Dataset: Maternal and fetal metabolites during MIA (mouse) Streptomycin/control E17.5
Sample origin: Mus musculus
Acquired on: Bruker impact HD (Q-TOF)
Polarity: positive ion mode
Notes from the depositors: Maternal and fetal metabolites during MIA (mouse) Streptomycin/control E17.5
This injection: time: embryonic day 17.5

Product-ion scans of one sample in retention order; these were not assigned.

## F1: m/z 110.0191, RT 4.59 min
Product m/z | 87.0014 | 88.0212 | 95.0125 | 96.0058 | 97.0260 | 98.0125 | 99.9485
int | 100 | 26 | 75 | 46 | 36 | 33 | 20

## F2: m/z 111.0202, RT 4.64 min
Product m/z | 86.9998 | 88.9512 | 96.0104 | 98.9843 | 99.0100 | 100.0139 | 100.0319 | 106.0150 | 107.0146
int | 73 | 73 | 60 | 52 | 100 | 73 | 81 | 50 | 48

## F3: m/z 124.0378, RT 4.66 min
Product m/z | 84.9569 | 99.0207 | 116.9708 | 124.0382
int | 6 | 7 | 4 | 100

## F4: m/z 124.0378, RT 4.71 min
Product m/z | 83.0584 | 124.0391
int | 5 | 100

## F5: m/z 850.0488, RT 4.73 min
Product m/z | 184.0711 | 287.1564 | 299.9214 | 300.8549 | 302.1021 | 366.9530 | 370.9068 | 418.9770 | 431.9538 | 442.9365 | 451.9614 | 466.9450 | 471.9697 | 523.9661 | 543.9630 | 544.9664 | 548.9717 | 554.9644 | 558.4632 | 558.9667 | 563.9622 | 610.0687 | 637.3903 | 675.9752 | 676.9659 | 693.9229 | 695.9964 | 704.4291 | 705.0673 | 746.6824 | 780.9937 | 807.0385 | 807.8530 | 808.0007 | 808.9451 | 809.0050
int | 5 | 5 | 9 | 6 | 6 | 6 | 5 | 5 | 6 | 7 | 7 | 6 | 7 | 6 | 13 | 5 | 6 | 5 | 7 | 9 | 16 | 6 | 6 | 16 | 5 | 6 | 7 | 5 | 6 | 6 | 5 | 5 | 5 | 100 | 6 | 27

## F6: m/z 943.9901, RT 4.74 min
Product m/z | 83.0218 | 86.0955 | 90.1101 | 102.0554 | 135.0011 | 136.0747 | 154.1199 | 167.0350 | 201.0513 | 225.1784 | 253.9559 | 256.1661 | 294.0668 | 362.0414 | 376.1525 | 391.8588 | 410.9458 | 449.2217 | 454.8475 | 512.7946 | 650.6986 | 685.2530 | 698.6943 | 706.1667 | 740.9926 | 748.8218 | 755.6953 | 775.0038 | 821.5162 | 850.6602 | 879.3140 | 896.4370 | 926.5610 | 942.0397 | 942.1157 | 944.0012
int | 9 | 8 | 9 | 8 | 7 | 8 | 9 | 8 | 13 | 9 | 10 | 8 | 7 | 8 | 11 | 8 | 9 | 8 | 7 | 8 | 8 | 9 | 12 | 9 | 7 | 9 | 11 | 13 | 8 | 10 | 10 | 8 | 7 | 8 | 12 | 100

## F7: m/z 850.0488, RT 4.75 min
Product m/z | 145.0477 | 159.0912 | 164.0441 | 210.9133 | 212.9626 | 301.1461 | 313.2784 | 337.9355 | 339.9339 | 348.9704 | 357.9510 | 359.9792 | 365.1945 | 366.9731 | 378.9762 | 430.9466 | 432.8600 | 449.9191 | 472.3309 | 523.0152 | 543.9543 | 563.9841 | 583.9502 | 666.9680 | 670.1118 | 675.9785 | 693.9079 | 758.8071 | 765.4014 | 791.2590 | 807.8141 | 807.9987 | 808.4371 | 808.9944 | 809.9924 | 850.0472
int | 8 | 6 | 6 | 8 | 8 | 6 | 6 | 7 | 7 | 6 | 8 | 6 | 9 | 7 | 6 | 8 | 6 | 7 | 11 | 7 | 11 | 12 | 7 | 7 | 7 | 14 | 7 | 6 | 6 | 6 | 6 | 100 | 6 | 44 | 7 | 43

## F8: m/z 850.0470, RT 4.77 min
Product m/z | 126.0494 | 129.0525 | 173.0945 | 175.9876 | 232.9277 | 263.9633 | 299.0551 | 313.2231 | 313.9556 | 321.9398 | 327.0867 | 346.9305 | 349.8326 | 350.9327 | 392.8939 | 429.9577 | 451.9565 | 516.7987 | 543.9734 | 546.8605 | 605.2173 | 611.9913 | 641.9246 | 649.4939 | 675.9543 | 675.9908 | 695.9748 | 750.7680 | 772.1599 | 785.0524 | 807.9954 | 808.1807 | 808.6070 | 808.9493 | 809.0018 | 844.0336
int | 5 | 5 | 5 | 6 | 6 | 5 | 6 | 5 | 5 | 5 | 8 | 7 | 6 | 6 | 5 | 6 | 6 | 7 | 5 | 5 | 5 | 5 | 6 | 5 | 5 | 6 | 5 | 6 | 5 | 5 | 100 | 7 | 5 | 6 | 20 | 6

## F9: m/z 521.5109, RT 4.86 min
Product m/z | 85.1026 | 155.0112 | 184.0331 | 184.0477 | 184.0730 | 185.0653 | 214.0630 | 214.8725 | 222.9492 | 234.8897 | 235.9001 | 240.0730 | 248.9099 | 267.1125 | 268.9262 | 274.8243 | 297.9930 | 302.9630 | 305.0261 | 330.9584 | 341.3029 | 369.8617 | 370.9154 | 395.4839 | 402.8369 | 417.0333 | 430.9217 | 434.8384 | 452.8569 | 463.9209 | 479.7837 | 491.5950 | 497.3042 | 498.5032 | 506.2410 | 507.4922
int | 9 | 6 | 8 | 10 | 100 | 11 | 6 | 8 | 10 | 6 | 6 | 7 | 8 | 10 | 8 | 7 | 6 | 7 | 8 | 9 | 6 | 6 | 7 | 11 | 9 | 6 | 8 | 9 | 7 | 11 | 10 | 8 | 8 | 20 | 7 | 11

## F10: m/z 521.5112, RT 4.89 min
Product m/z | 84.9564 | 125.0012 | 158.9662 | 184.0732 | 204.8512 | 213.1062 | 226.8710 | 232.9029 | 244.1124 | 248.0445 | 248.8799 | 256.9684 | 266.9644 | 336.8752 | 338.9265 | 341.2972 | 354.3000 | 370.9717 | 389.8570 | 390.8928 | 392.4540 | 395.7378 | 450.7925 | 451.9898 | 452.0590 | 458.8779 | 461.3834 | 475.8085 | 477.4370 | 479.0043 | 498.5066 | 498.9570 | 507.4993 | 508.0056 | 508.2827 | 509.2887
int | 6 | 4 | 5 | 100 | 5 | 6 | 5 | 5 | 6 | 5 | 5 | 6 | 5 | 5 | 5 | 5 | 5 | 5 | 5 | 5 | 5 | 7 | 5 | 4 | 5 | 6 | 8 | 5 | 6 | 8 | 9 | 5 | 21 | 8 | 6 | 5

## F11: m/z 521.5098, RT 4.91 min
Product m/z | 98.9831 | 105.1020 | 136.0457 | 155.0118 | 157.0908 | 163.0910 | 164.9931 | 173.0253 | 184.0730 | 185.0667 | 242.2703 | 247.9245 | 268.9211 | 278.8455 | 282.9909 | 308.2937 | 331.2246 | 333.0613 | 341.2663 | 341.3024 | 354.3173 | 363.1841 | 367.2116 | 382.8962 | 402.8322 | 423.0229 | 452.0016 | 487.0053 | 487.3086 | 498.4860 | 503.5555 | 504.0165 | 504.3655 | 507.5038 | 509.5044 | 510.0049
int | 15 | 8 | 8 | 20 | 10 | 9 | 8 | 9 | 100 | 9 | 9 | 8 | 8 | 8 | 9 | 9 | 10 | 8 | 8 | 35 | 9 | 9 | 9 | 8 | 7 | 9 | 11 | 7 | 8 | 23 | 11 | 9 | 8 | 11 | 9 | 9

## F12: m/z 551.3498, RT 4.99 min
Product m/z | 115.9635 | 155.9804 | 199.0958 | 207.9990 | 225.0556 | 239.9623 | 246.9613 | 250.9109 | 258.9332 | 302.9642 | 303.0511 | 303.1386 | 380.8811 | 405.8829 | 420.4152 | 434.0977 | 444.2713 | 451.9829 | 453.9490 | 463.8971 | 465.2491 | 466.2386 | 478.3274 | 482.9885 | 488.4224 | 505.8788 | 519.0026 | 526.4979 | 527.9951 | 528.2313 | 529.8875 | 538.9998 | 539.4915 | 548.2924 | 549.2985 | 551.3533
int | 11 | 6 | 12 | 4 | 4 | 6 | 6 | 6 | 4 | 7 | 7 | 5 | 4 | 5 | 5 | 6 | 6 | 4 | 5 | 5 | 17 | 5 | 5 | 6 | 4 | 8 | 5 | 5 | 9 | 5 | 6 | 6 | 5 | 13 | 6 | 100

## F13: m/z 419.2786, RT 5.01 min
Product m/z | 114.9215 | 130.0018 | 155.0636 | 202.1737 | 205.0154 | 206.9446 | 209.7815 | 246.9855 | 256.9793 | 270.9182 | 280.9846 | 293.1120 | 303.0755 | 306.9635 | 308.9329 | 309.9923 | 312.9792 | 315.9401 | 320.9526 | 337.9575 | 341.9017 | 342.7699 | 352.1698 | 358.9222 | 364.1659 | 368.4385 | 370.8609 | 373.2386 | 376.7718 | 384.9408 | 388.1816 | 393.3224 | 417.1504 | 419.2794
int | 8 | 6 | 4 | 6 | 4 | 4 | 6 | 2 | 3 | 4 | 5 | 3 | 6 | 6 | 4 | 6 | 5 | 4 | 5 | 6 | 4 | 3 | 3 | 2 | 4 | 6 | 3 | 2 | 4 | 6 | 3 | 4 | 3 | 100

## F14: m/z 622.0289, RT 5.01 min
Product m/z | 155.0105 | 184.0707 | 207.9828 | 224.0211 | 244.9176 | 246.9239 | 248.0072 | 263.9376 | 267.9352 | 269.9965 | 288.9267 | 289.9429 | 308.2587 | 326.8853 | 330.9409 | 331.9528 | 337.0904 | 339.8775 | 341.8178 | 348.9735 | 386.8438 | 399.0776 | 466.4025 | 475.9933 | 477.9867 | 539.9981 | 543.2272 | 545.2229 | 554.6596 | 560.0909 | 560.4347 | 578.8801 | 584.9476 | 600.9670 | 619.3655 | 622.0288
int | 7 | 6 | 5 | 6 | 5 | 5 | 9 | 8 | 7 | 6 | 6 | 11 | 6 | 5 | 7 | 6 | 5 | 5 | 9 | 6 | 8 | 6 | 5 | 14 | 7 | 11 | 5 | 6 | 7 | 5 | 5 | 6 | 7 | 5 | 15 | 100

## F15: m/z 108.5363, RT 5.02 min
Product m/z | 87.0027 | 96.0079 | 97.0259 | 98.0162
int | 100 | 81 | 43 | 45

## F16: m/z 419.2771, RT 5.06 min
Product m/z | 129.0907 | 130.0776 | 143.9957 | 151.1471 | 163.0015 | 171.0657 | 220.9626 | 231.2664 | 239.0191 | 253.9866 | 268.9996 | 273.2042 | 283.1626 | 291.1761 | 291.9789 | 293.1345 | 293.9852 | 300.9212 | 314.7545 | 321.0903 | 334.7256 | 335.2053 | 344.9286 | 358.0086 | 370.1539 | 372.8885 | 390.0761 | 390.2528 | 393.0547 | 396.2576 | 396.9880 | 397.2549 | 398.9136 | 401.2273 | 417.2332 | 419.2766
int | 2 | 3 | 3 | 3 | 3 | 4 | 2 | 3 | 4 | 3 | 3 | 3 | 4 | 4 | 2 | 4 | 4 | 4 | 7 | 4 | 3 | 7 | 3 | 3 | 3 | 3 | 3 | 3 | 3 | 4 | 2 | 4 | 3 | 3 | 5 | 100

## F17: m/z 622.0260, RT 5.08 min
Product m/z | 166.8642 | 170.9617 | 185.0885 | 210.8989 | 222.9785 | 242.9258 | 247.9306 | 250.9321 | 292.9377 | 298.9453 | 337.0875 | 346.6692 | 357.8525 | 372.3516 | 375.8843 | 386.8500 | 392.0952 | 393.9683 | 405.3888 | 413.9765 | 414.9534 | 457.9658 | 475.9869 | 476.2269 | 477.9799 | 507.6931 | 512.9013 | 546.8118 | 552.0242 | 561.0363 | 561.2773 | 598.7434 | 600.5761 | 613.4836 | 620.0020 | 622.0294
int | 11 | 10 | 7 | 7 | 8 | 7 | 13 | 9 | 9 | 11 | 9 | 8 | 7 | 10 | 7 | 7 | 8 | 9 | 7 | 9 | 9 | 7 | 11 | 8 | 7 | 7 | 7 | 11 | 7 | 10 | 11 | 7 | 10 | 13 | 8 | 100

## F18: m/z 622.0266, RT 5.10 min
Product m/z | 175.0956 | 205.9862 | 267.9361 | 270.9262 | 272.9284 | 275.0216 | 277.9382 | 287.9401 | 288.9289 | 292.0259 | 302.8941 | 309.9520 | 328.9419 | 329.9497 | 336.9542 | 338.9142 | 340.0449 | 358.9360 | 391.8214 | 395.1154 | 396.8698 | 411.0530 | 413.9751 | 438.6953 | 439.0684 | 475.9922 | 482.7459 | 534.8004 | 538.9398 | 539.9943 | 556.0173 | 559.0217 | 562.1057 | 620.2950 | 620.3580 | 622.0328
int | 6 | 5 | 8 | 4 | 5 | 5 | 5 | 4 | 4 | 5 | 6 | 4 | 6 | 7 | 9 | 5 | 10 | 4 | 5 | 5 | 4 | 7 | 6 | 5 | 5 | 6 | 4 | 4 | 5 | 6 | 4 | 5 | 5 | 6 | 11 | 100

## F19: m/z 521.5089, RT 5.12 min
Product m/z | 104.1071 | 124.9854 | 166.0595 | 173.0308 | 184.0730 | 185.0748 | 195.1182 | 244.9480 | 258.7438 | 272.0508 | 274.0900 | 311.9401 | 339.9428 | 341.2586 | 342.3073 | 368.8454 | 370.4390 | 371.4063 | 387.7774 | 391.9613 | 397.9254 | 402.4719 | 425.0221 | 463.0605 | 469.0291 | 469.4632 | 497.5265 | 498.4937 | 503.2024 | 506.3279 | 506.3601 | 507.4964 | 507.9866 | 518.3663 | 519.0135 | 519.3146
int | 42 | 4 | 4 | 5 | 100 | 9 | 4 | 5 | 5 | 4 | 4 | 5 | 6 | 5 | 4 | 6 | 4 | 5 | 5 | 4 | 6 | 6 | 4 | 4 | 5 | 5 | 6 | 12 | 4 | 7 | 4 | 11 | 5 | 8 | 8 | 5

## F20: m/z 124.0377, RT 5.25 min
Product m/z | 84.9597 | 115.9622 | 124.0403
int | 6 | 6 | 100

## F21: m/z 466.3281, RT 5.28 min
Product m/z | 75.0060 | 109.1003 | 155.0120 | 191.0394 | 218.9392 | 266.9838 | 294.3221 | 294.8874 | 294.9509 | 295.2825 | 306.0090 | 306.8246 | 312.2850 | 312.3263 | 319.0074 | 322.9649 | 324.9067 | 335.1427 | 338.2639 | 341.9469 | 346.9671 | 350.7754 | 356.1967 | 358.8673 | 376.0354 | 384.7702 | 395.4884 | 407.1150 | 412.0056 | 419.2377 | 423.8331 | 427.0014 | 434.6589 | 439.9050 | 440.8885 | 463.2820
int | 52 | 52 | 46 | 83 | 39 | 50 | 100 | 39 | 52 | 43 | 56 | 65 | 65 | 61 | 74 | 67 | 52 | 52 | 50 | 72 | 61 | 63 | 59 | 56 | 46 | 46 | 50 | 50 | 43 | 54 | 41 | 46 | 56 | 74 | 48 | 56

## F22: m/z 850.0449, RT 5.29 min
Product m/z | 80.9357 | 140.0580 | 162.9991 | 177.1717 | 212.9310 | 245.9298 | 295.9882 | 310.7594 | 319.9509 | 327.1892 | 341.9043 | 344.9368 | 485.8586 | 536.5217 | 538.7903 | 543.9587 | 563.9867 | 578.9722 | 583.9402 | 590.9262 | 591.2805 | 593.0323 | 595.4466 | 615.0718 | 675.9294 | 675.9815 | 686.9418 | 715.9260 | 743.4028 | 765.6921 | 800.9106 | 807.8861 | 808.0001 | 809.0060 | 818.0912 | 850.0417
int | 6 | 4 | 5 | 6 | 6 | 6 | 7 | 5 | 5 | 6 | 7 | 5 | 7 | 4 | 5 | 13 | 5 | 5 | 6 | 7 | 6 | 4 | 5 | 4 | 5 | 19 | 6 | 7 | 8 | 5 | 6 | 10 | 100 | 17 | 5 | 44

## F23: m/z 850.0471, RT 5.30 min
Product m/z | 90.9962 | 115.0350 | 175.9876 | 190.9554 | 201.9668 | 204.9783 | 231.9232 | 254.9737 | 256.8265 | 262.9283 | 299.9409 | 319.9293 | 340.9310 | 438.7552 | 522.9166 | 565.8844 | 570.8458 | 583.9698 | 607.7709 | 638.9708 | 651.8310 | 664.7884 | 669.9106 | 675.9734 | 678.9768 | 680.8592 | 766.7643 | 806.8870 | 807.5980 | 807.8715 | 807.9183 | 807.9997 | 808.9810 | 809.0228 | 812.9236 | 850.0455
int | 5 | 5 | 6 | 7 | 6 | 5 | 7 | 5 | 5 | 6 | 7 | 5 | 5 | 5 | 6 | 8 | 5 | 11 | 5 | 7 | 7 | 5 | 8 | 10 | 6 | 5 | 8 | 9 | 5 | 9 | 11 | 100 | 14 | 11 | 6 | 46

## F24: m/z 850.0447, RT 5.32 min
Product m/z | 176.9934 | 202.1193 | 245.9381 | 254.9756 | 293.9884 | 294.9771 | 327.9884 | 329.9719 | 352.9478 | 353.2760 | 369.1122 | 388.7154 | 411.9023 | 426.9348 | 451.7959 | 472.7261 | 481.4605 | 524.1603 | 543.9656 | 640.7341 | 655.9775 | 673.7082 | 675.9972 | 676.9952 | 715.4268 | 728.8442 | 761.0626 | 761.1378 | 782.3008 | 791.9337 | 795.1624 | 807.9249 | 808.0032 | 809.0256 | 813.8492 | 850.0524
int | 4 | 5 | 5 | 4 | 7 | 5 | 4 | 5 | 5 | 4 | 4 | 4 | 4 | 6 | 5 | 4 | 7 | 5 | 9 | 5 | 10 | 5 | 12 | 9 | 5 | 6 | 5 | 5 | 5 | 4 | 4 | 4 | 100 | 9 | 6 | 42

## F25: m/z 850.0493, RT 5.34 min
Product m/z | 109.0978 | 132.0737 | 210.9197 | 225.8036 | 237.9450 | 305.0944 | 339.9281 | 374.1070 | 403.2809 | 431.9608 | 444.8915 | 469.0407 | 501.8578 | 505.9192 | 533.6332 | 544.5170 | 563.2632 | 580.3695 | 633.3989 | 635.5340 | 637.7978 | 641.8449 | 653.0440 | 668.9412 | 675.9835 | 696.9733 | 726.7584 | 729.6395 | 765.3157 | 768.9750 | 785.3900 | 805.8209 | 807.9957 | 809.0128 | 809.9952 | 850.0496
int | 4 | 4 | 3 | 5 | 5 | 4 | 5 | 5 | 3 | 4 | 7 | 4 | 4 | 4 | 4 | 5 | 4 | 3 | 3 | 5 | 4 | 3 | 3 | 4 | 13 | 4 | 3 | 5 | 4 | 4 | 6 | 3 | 100 | 10 | 4 | 25

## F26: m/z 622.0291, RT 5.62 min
Product m/z | 149.0106 | 241.1094 | 243.9487 | 247.9290 | 247.9912 | 266.9298 | 269.9337 | 287.9490 | 289.9325 | 306.9765 | 331.9523 | 336.9499 | 345.7873 | 349.9709 | 350.9675 | 369.9125 | 410.8980 | 413.9799 | 430.9324 | 434.8336 | 455.9735 | 460.9831 | 476.4940 | 490.8742 | 509.7415 | 527.3068 | 529.1068 | 540.0082 | 544.6588 | 562.4554 | 573.7087 | 580.5280 | 594.0175 | 619.3618 | 619.4346 | 622.0286
int | 9 | 7 | 9 | 6 | 6 | 9 | 5 | 6 | 8 | 6 | 8 | 12 | 5 | 9 | 6 | 5 | 5 | 8 | 5 | 6 | 7 | 8 | 7 | 5 | 6 | 7 | 6 | 11 | 8 | 6 | 6 | 7 | 5 | 8 | 12 | 100

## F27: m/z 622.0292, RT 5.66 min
Product m/z | 140.9161 | 192.8917 | 212.9904 | 234.0073 | 245.9227 | 248.9118 | 248.9559 | 262.9147 | 265.9390 | 274.0385 | 285.9500 | 314.9690 | 316.9585 | 351.9624 | 378.9564 | 402.6899 | 429.8274 | 432.8194 | 455.9969 | 477.9813 | 517.1608 | 530.6014 | 539.8373 | 549.4662 | 558.0219 | 561.9877 | 573.3803 | 575.0524 | 582.7648 | 598.0530 | 604.1970 | 619.3798 | 619.4427 | 620.3369 | 620.3679 | 622.0298
int | 6 | 6 | 7 | 8 | 6 | 6 | 6 | 5 | 5 | 6 | 7 | 8 | 7 | 8 | 7 | 6 | 6 | 6 | 12 | 6 | 6 | 8 | 9 | 7 | 5 | 7 | 9 | 6 | 5 | 7 | 8 | 7 | 19 | 6 | 11 | 100

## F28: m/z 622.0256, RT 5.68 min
Product m/z | 188.9786 | 189.9585 | 226.9830 | 245.9339 | 273.9535 | 283.3125 | 289.9359 | 293.9017 | 296.9667 | 366.8381 | 371.9520 | 391.9760 | 393.9732 | 404.9044 | 416.9561 | 433.8293 | 455.9922 | 466.8764 | 467.7604 | 475.9753 | 489.8906 | 507.4473 | 526.7275 | 539.0248 | 540.0104 | 541.0129 | 555.9952 | 573.3365 | 591.6187 | 592.8881 | 596.7184 | 606.2946 | 618.6311 | 619.4325 | 620.4409 | 622.0245
int | 6 | 5 | 6 | 7 | 4 | 7 | 4 | 6 | 5 | 8 | 7 | 5 | 4 | 5 | 5 | 6 | 8 | 6 | 5 | 5 | 5 | 4 | 6 | 6 | 5 | 5 | 5 | 5 | 5 | 4 | 5 | 8 | 8 | 39 | 9 | 100

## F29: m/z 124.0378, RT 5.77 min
Product m/z | 116.9707 | 124.0386
int | 9 | 100

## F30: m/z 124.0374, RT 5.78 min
Product m/z | 84.9553 | 124.0392
int | 5 | 100

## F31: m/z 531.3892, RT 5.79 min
Product m/z | 95.0097 | 131.0003 | 177.0161 | 208.0758 | 212.9122 | 220.9695 | 232.9410 | 264.9752 | 294.9227 | 304.9844 | 361.0099 | 402.2615 | 412.9773 | 413.1434 | 414.0707 | 415.2347 | 425.8935 | 443.5334 | 443.7701 | 452.8718 | 458.8992 | 462.4902 | 464.8915 | 476.9908 | 482.5057 | 482.9470 | 484.9294 | 486.2333 | 488.8888 | 491.9682 | 507.9994 | 511.0331 | 523.7408 | 527.9785 | 531.3884
int | 4 | 5 | 3 | 4 | 5 | 2 | 3 | 5 | 4 | 6 | 4 | 3 | 3 | 2 | 3 | 4 | 3 | 2 | 4 | 3 | 2 | 5 | 4 | 3 | 5 | 3 | 5 | 3 | 4 | 4 | 3 | 11 | 2 | 5 | 100

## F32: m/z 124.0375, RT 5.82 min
Product m/z | 84.9590 | 113.0308 | 113.9653 | 119.0200 | 124.0370
int | 10 | 7 | 13 | 14 | 100

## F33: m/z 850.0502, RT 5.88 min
Product m/z | 155.0018 | 210.9526 | 215.1057 | 215.9436 | 245.9390 | 273.0728 | 317.9233 | 384.2015 | 406.1815 | 429.9708 | 432.9652 | 433.7740 | 438.8452 | 454.4540 | 474.9770 | 563.9679 | 564.9658 | 578.8210 | 584.0107 | 622.8461 | 635.9451 | 670.8574 | 675.9834 | 693.9797 | 695.9730 | 739.1491 | 761.7048 | 786.9434 | 804.9918 | 807.8353 | 807.9991 | 808.3288 | 809.0059 | 809.9921 | 828.5147 | 850.0486
int | 5 | 4 | 5 | 6 | 5 | 6 | 4 | 4 | 5 | 4 | 4 | 5 | 5 | 4 | 4 | 11 | 4 | 5 | 5 | 4 | 5 | 4 | 16 | 4 | 7 | 4 | 4 | 5 | 6 | 4 | 100 | 4 | 13 | 6 | 4 | 31

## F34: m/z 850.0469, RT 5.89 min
Product m/z | 140.0673 | 175.9835 | 183.9537 | 280.8543 | 299.9192 | 320.9380 | 338.0856 | 345.9497 | 388.1329 | 402.8870 | 432.8911 | 454.1440 | 458.8435 | 481.7921 | 504.9058 | 526.8947 | 561.7521 | 563.9785 | 583.9880 | 601.6553 | 604.8461 | 656.0004 | 666.8152 | 675.9817 | 677.9801 | 695.9991 | 712.5139 | 785.3027 | 786.4981 | 789.9932 | 794.6575 | 808.0029 | 808.5134 | 809.0002 | 813.9395 | 850.0522
int | 5 | 10 | 4 | 4 | 4 | 4 | 4 | 4 | 4 | 4 | 5 | 6 | 4 | 5 | 4 | 4 | 4 | 4 | 5 | 5 | 6 | 7 | 5 | 11 | 5 | 5 | 5 | 4 | 4 | 5 | 4 | 100 | 4 | 21 | 4 | 32

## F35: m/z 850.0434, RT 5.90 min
Product m/z | 153.9855 | 236.9611 | 239.9048 | 266.9196 | 281.8958 | 286.9179 | 317.9358 | 339.2392 | 346.0035 | 359.1715 | 359.8330 | 372.9463 | 406.0006 | 428.9464 | 438.8916 | 452.9369 | 480.8046 | 507.9477 | 543.9753 | 546.7623 | 561.1581 | 563.9671 | 572.9440 | 614.7547 | 632.7863 | 655.9788 | 675.9691 | 694.0087 | 742.9985 | 807.9278 | 807.9981 | 809.0072 | 827.6498 | 835.8090 | 846.5649 | 850.0450
int | 6 | 5 | 5 | 5 | 6 | 6 | 8 | 5 | 5 | 7 | 6 | 5 | 5 | 6 | 5 | 6 | 5 | 5 | 5 | 5 | 5 | 5 | 6 | 6 | 5 | 10 | 8 | 5 | 5 | 15 | 100 | 24 | 5 | 6 | 6 | 56

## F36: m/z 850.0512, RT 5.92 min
Product m/z | 138.9457 | 212.9129 | 232.9198 | 245.9492 | 301.0300 | 319.9279 | 336.0471 | 350.9649 | 359.9295 | 373.2016 | 398.8223 | 435.2644 | 438.2608 | 471.9711 | 473.8663 | 499.8993 | 500.9442 | 509.9123 | 513.5356 | 523.9459 | 544.9810 | 563.7827 | 563.9534 | 583.9688 | 650.1547 | 662.9320 | 666.6699 | 692.7020 | 743.3084 | 784.4750 | 808.0068 | 808.8508 | 809.0035 | 832.0369 | 847.3876 | 850.0465
int | 6 | 5 | 5 | 7 | 5 | 11 | 6 | 6 | 5 | 5 | 5 | 5 | 5 | 7 | 7 | 5 | 5 | 5 | 6 | 6 | 7 | 5 | 6 | 6 | 6 | 6 | 5 | 7 | 7 | 7 | 100 | 5 | 10 | 5 | 6 | 43

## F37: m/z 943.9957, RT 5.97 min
Product m/z | 143.0542 | 165.9260 | 195.1267 | 294.9063 | 310.9706 | 315.0116 | 321.0927 | 395.0370 | 415.6599 | 431.9124 | 449.4719 | 450.9007 | 495.1701 | 502.0201 | 532.8652 | 552.5689 | 582.9014 | 599.1666 | 606.1790 | 664.0558 | 677.6660 | 682.8007 | 699.7925 | 706.7181 | 719.7275 | 741.3230 | 757.4589 | 770.6638 | 785.7264 | 806.6813 | 820.6364 | 855.9982 | 856.6851 | 899.1332 | 940.0897 | 943.9938
int | 11 | 10 | 10 | 9 | 11 | 9 | 11 | 11 | 14 | 9 | 19 | 9 | 10 | 10 | 10 | 11 | 10 | 10 | 15 | 10 | 13 | 11 | 8 | 8 | 10 | 20 | 12 | 10 | 15 | 9 | 10 | 10 | 15 | 9 | 10 | 100

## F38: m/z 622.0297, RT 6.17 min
Product m/z | 109.0270 | 187.0316 | 204.8877 | 225.9251 | 245.9364 | 249.9322 | 267.9784 | 268.9228 | 269.9387 | 274.9292 | 276.8409 | 321.9336 | 332.1730 | 410.4583 | 413.9848 | 454.7852 | 455.9836 | 463.0861 | 475.9929 | 478.6816 | 488.4582 | 496.8090 | 504.9046 | 511.5765 | 521.6854 | 540.0091 | 544.8336 | 545.2490 | 553.7489 | 567.5979 | 578.0433 | 579.9361 | 602.6348 | 619.3528 | 620.3450 | 622.0260
int | 3 | 6 | 5 | 5 | 15 | 4 | 6 | 4 | 6 | 5 | 4 | 4 | 4 | 5 | 4 | 8 | 7 | 5 | 6 | 5 | 5 | 5 | 6 | 4 | 5 | 4 | 4 | 5 | 5 | 5 | 4 | 4 | 4 | 14 | 4 | 100

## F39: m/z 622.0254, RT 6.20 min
Product m/z | 156.8906 | 212.8739 | 223.0279 | 247.9093 | 263.9402 | 280.0784 | 303.1804 | 308.9384 | 310.8665 | 313.3835 | 324.9748 | 341.3767 | 351.9518 | 352.9403 | 370.3197 | 396.7977 | 415.7101 | 415.9720 | 430.9147 | 460.5519 | 465.6919 | 477.9894 | 512.8221 | 520.1617 | 532.9069 | 535.3135 | 538.8475 | 541.0537 | 558.9219 | 566.8834 | 576.0364 | 580.6282 | 619.3372 | 619.3754 | 619.7416 | 622.0234
int | 7 | 9 | 6 | 8 | 9 | 11 | 8 | 6 | 10 | 9 | 11 | 6 | 6 | 8 | 9 | 7 | 10 | 7 | 6 | 8 | 9 | 12 | 8 | 10 | 7 | 9 | 10 | 8 | 10 | 8 | 6 | 11 | 6 | 8 | 9 | 100

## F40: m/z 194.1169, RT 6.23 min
Product m/z | 83.0205 | 95.0512 | 107.0364 | 110.9091 | 117.0890 | 133.9779 | 134.8882 | 135.0398 | 152.9339 | 153.0214 | 157.0280 | 166.0944 | 170.9639 | 172.9357 | 194.1160
int | 12 | 7 | 11 | 9 | 13 | 9 | 5 | 18 | 7 | 11 | 11 | 7 | 7 | 9 | 100
